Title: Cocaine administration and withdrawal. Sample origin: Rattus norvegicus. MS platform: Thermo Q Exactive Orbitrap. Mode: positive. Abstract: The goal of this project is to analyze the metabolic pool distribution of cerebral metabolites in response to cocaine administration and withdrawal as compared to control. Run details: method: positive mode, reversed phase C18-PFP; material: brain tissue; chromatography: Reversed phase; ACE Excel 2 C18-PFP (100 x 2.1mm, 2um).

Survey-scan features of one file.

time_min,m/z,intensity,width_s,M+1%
1.93,638.0,3.8e4,2,-
1.93,429.3,3.2e4,2,-
1.94,551.0,1.2e5,2,36
1.94,257.1,9.7e4,2,-
1.94,384.8,7.0e4,2,-
1.95,535.9,4.9e4,2,57
1.95,226.2,3.6e4,2,-
1.96,269.1,1.4e5,2,22
1.96,223.2,1.1e5,2,-
1.96,195.1,1.0e5,7,-
1.96,212.2,1.0e5,2,-
1.96,536.3,6.0e4,4,-
1.96,217.1,4.4e4,16,-
1.96,189.2,1.4e5,2,20
1.96,209.2,9.8e4,14,-
1.96,343.1,8.6e4,2,11
1.96,211.4,4.0e4,3,-
1.96,176.1,3.5e4,6,-
1.97,219.2,5.4e4,2,-
1.97,298.1,5.2e4,3,-
1.98,246.2,6.0e4,2,-
1.98,264.0,4.8e4,3,-
1.98,165.0,3.5e4,18,-
1.98,351.4,3.2e4,3,-
1.98,231.2,3.6e4,2,-
1.98,170.2,3.2e4,19,-
1.99,234.1,3.3e4,7,-
1.99,434.8,7.0e4,2,26
1.99,260.2,4.2e4,2,-
1.99,290.1,4.2e4,2,-
2.00,593.9,1.4e5,3,32
2.00,434.5,5.4e4,3,33
2.01,460.9,1.4e5,2,24
2.01,492.1,6.9e4,2,35
2.01,603.3,5.8e4,2,21
2.01,242.2,5.7e4,2,-
2.01,336.7,4.8e4,3,28
2.01,319.2,4.5e4,2,-
2.01,601.6,9.8e4,3,-
2.01,766.6,3.4e4,1,-
